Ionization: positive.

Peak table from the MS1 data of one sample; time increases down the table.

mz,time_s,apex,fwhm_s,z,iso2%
682.626,947,3.1e1,4,-,-
598.617,947,2.7e1,3,-,-
687.640,947,2.5e1,4,-,-
142.991,947,2.5e1,12,-,-
546.492,947,4.3e1,3,1,-
692.676,947,3.4e1,5,-,-
551.524,947,2.9e1,5,-,-
284.909,947,2.7e1,6,-,-
559.500,947,2.6e1,5,-,-
621.605,948,4.1e1,5,-,-
647.621,948,3.6e1,2,-,-
628.569,948,3.4e1,5,-,-
714.676,948,2.6e1,6,-,-
667.692,948,1.9e1,7,-,-
495.475,948,1.9e1,6,-,-
141.951,948,1.2e1,4,-,-
522.502,948,5.8e1,24,-,-
588.545,948,5.7e1,20,-,-
630.582,948,5.6e1,8,-,-
591.567,948,5.1e1,20,-,-
579.568,948,4.8e1,4,-,-
577.545,948,4.3e1,4,-,-
508.489,948,4.2e1,13,-,-
539.541,948,4.0e1,12,-,-
603.562,948,3.9e1,4,-,-
686.642,948,3.2e1,4,-,-
453.787,948,1.9e1,8,-,-
102.125,948,1.3e1,5,-,-
579.559,949,5.4e1,22,-,-
607.587,949,4.6e1,3,-,-
637.637,949,4.1e1,5,-,-
520.476,949,3.9e1,5,-,-
532.487,949,3.7e1,5,-,-
525.527,949,2.9e1,9,-,-
671.633,949,2.3e1,6,-,-
657.588,949,2.3e1,4,-,-
438.387,949,1.3e1,4,-,-
149.020,949,8.6e0,6,-,-
565.549,949,5.4e1,14,-,-
638.645,949,5.3e1,10,-,-
563.528,949,4.2e1,13,-,-
631.592,949,4.2e1,12,-,-
597.603,949,2.3e1,4,-,-
720.610,949,1.8e1,3,-,-
481.442,949,1.7e1,4,-,-
456.457,949,1.1e1,4,-,-
549.521,950,3.4e1,8,-,-
573.505,950,3.1e1,4,-,-
541.547,950,3.0e1,5,-,-
668.602,950,2.2e1,4,-,-
422.383,950,1.7e1,4,-,-
286.910,950,1.1e1,3,-,-
717.209,950,9.5e0,4,-,-
644.601,950,4.5e1,10,-,-
496.484,950,3.7e1,4,1,-
626.552,950,2.4e1,5,-,-
385.342,950,1.8e1,5,-,-
476.398,950,1.2e1,4,-,-
795.533,950,1.0e1,5,-,-
618.590,951,6.2e1,5,-,-
560.518,951,4.7e1,8,-,-
619.599,951,4.4e1,10,-,-
546.502,951,3.2e1,4,-,-
670.630,951,3.1e1,6,-,-
587.538,951,2.9e1,4,-,-
744.717,951,2.8e1,5,-,-
480.444,951,2.4e1,3,-,-
101.508,951,2.3e1,14,-,-
380.343,951,1.8e1,4,-,-
726.694,951,1.2e1,4,-,-
581.584,951,5.1e1,19,-,-
586.532,951,4.1e1,13,-,-
569.586,951,3.2e1,4,-,-
704.699,951,2.9e1,9,-,-
527.537,951,2.2e1,4,-,-
490.422,951,1.9e1,6,-,-
491.416,951,1.6e1,4,-,-
610.624,952,6.0e1,4,-,-
648.643,952,5.8e1,25,-,-
690.688,952,3.7e1,5,-,-
535.502,952,3.0e1,5,-,-
397.231,952,2.4e1,4,-,-
558.487,952,2.3e1,2,-,-
341.269,952,1.4e1,10,-,-
650.653,952,5.4e1,11,-,-
614.569,952,4.9e1,5,-,-
567.567,952,4.7e1,11,-,-
520.487,952,3.6e1,4,-,-
508.476,952,3.1e1,7,-,-
718.694,952,2.9e1,5,-,-
660.645,953,5.2e1,6,-,-
678.682,953,4.9e1,6,-,-
591.559,953,4.8e1,7,-,-
532.475,953,3.1e1,4,-,-
182.192,953,2.8e1,12,-,-
561.523,953,2.5e1,15,-,-
612.527,953,2.3e1,11,-,-
559.492,953,2.2e1,5,-,-
495.315,953,1.5e1,4,-,-
524.515,953,6.2e1,3,-,-
662.648,953,5.6e1,7,-,-
605.574,953,4.6e1,5,-,-
715.187,953,2.1e1,9,-,-
513.515,953,1.8e1,3,-,-
165.993,953,1.7e1,10,-,-
568.567,954,6.2e1,5,-,-
661.641,954,4.3e1,5,-,-
506.473,954,3.3e1,9,-,-
537.508,954,3.2e1,4,-,-
142.989,954,2.6e1,9,-,-
609.612,954,5.0e1,3,-,-
659.621,954,3.7e1,4,-,-
228.198,954,1.6e1,3,-,-
658.483,954,1.6e1,4,-,-
149.018,954,1.2e1,5,-,-
662.664,955,6.1e1,4,-,-
145.953,955,2.9e1,6,-,-
528.537,955,2.8e1,9,-,-
673.637,955,2.7e1,3,-,-
645.614,955,2.6e1,6,-,-
547.500,955,2.6e1,3,-,-
928.234,955,2.1e1,4,-,-
443.331,955,2.0e1,5,-,-
124.084,955,1.0e1,4,-,-
141.981,955,4.7e1,8,-,-
563.531,955,3.4e1,4,-,-
597.607,955,3.2e1,4,-,-
685.644,955,2.0e1,5,-,-
500.517,955,1.8e1,7,-,-
681.698,955,1.4e1,4,-,-
758.743,955,1.2e1,3,-,-
100.957,955,1.1e1,6,-,-
526.538,956,4.7e1,4,-,-
640.573,956,2.9e1,7,-,-
399.311,956,2.2e1,4,-,-
513.530,956,2.0e1,4,-,-
539.534,956,4.2e1,13,-,-
656.594,956,3.3e1,6,-,-
718.722,956,2.9e1,7,-,-
170.104,956,1.2e1,5,-,-
672.638,957,4.6e1,20,-,-
661.630,957,3.4e1,8,-,-
555.570,957,2.9e1,6,-,-
560.520,957,5.0e1,3,-,-
678.672,957,4.5e1,13,-,-
654.582,957,3.8e1,6,-,-
407.333,957,2.6e1,3,-,-
927.232,957,2.1e1,3,-,-
492.457,957,1.9e1,3,-,-
499.496,957,1.7e1,16,-,-
676.664,958,5.9e1,5,-,-
617.575,958,4.0e1,7,-,-
688.661,958,3.9e1,10,-,-
570.586,958,3.6e1,4,-,-
665.663,958,3.0e1,3,-,-
584.507,958,2.9e1,4,-,-
716.680,958,2.5e1,6,-,-
627.555,958,2.2e1,7,-,-
497.475,958,1.7e1,5,-,-
524.512,958,6.3e1,8,1,-
663.648,958,4.3e1,8,-,-
702.678,958,4.3e1,2,-,-
537.514,958,4.1e1,3,-,-
716.693,958,3.0e1,5,-,-
101.012,958,1.9e1,4,-,-
523.371,958,1.8e1,5,-,-
501.391,958,1.3e1,4,-,-
483.380,958,1.3e1,5,-,-
593.577,959,5.1e1,13,-,-
569.588,959,4.3e1,14,-,-
647.625,959,3.7e1,8,-,-
682.644,959,2.8e1,4,-,-
671.633,959,2.3e1,3,-,-
284.911,959,2.1e1,14,-,-
740.679,959,1.9e1,4,-,-
746.744,959,1.1e1,2,-,-
591.566,959,5.1e1,13,-,-
657.609,959,3.0e1,4,-,-
615.569,959,3.0e1,7,-,-
514.521,959,2.5e1,5,-,-
701.653,959,2.1e1,3,-,-
545.475,959,1.6e1,3,-,-
471.360,959,1.2e1,3,-,-
616.577,960,6.1e1,25,-,-
635.624,960,4.9e1,13,-,-
401.284,960,1.8e1,8,-,-
567.561,960,6.1e1,10,-,-
645.619,960,3.5e1,7,-,-
584.607,960,3.4e1,3,-,-
558.496,960,2.7e1,4,-,-
102.092,960,1.7e1,7,-,-
725.667,960,1.5e1,6,-,-
603.553,961,4.4e1,7,-,-
140.994,961,3.3e1,15,-,-
673.638,961,3.2e1,7,-,-
583.601,961,2.9e1,3,-,-
482.452,961,2.7e1,3,-,-
712.650,961,2.2e1,3,-,-
559.502,961,2.1e1,6,-,-
512.425,961,1.6e1,5,-,-
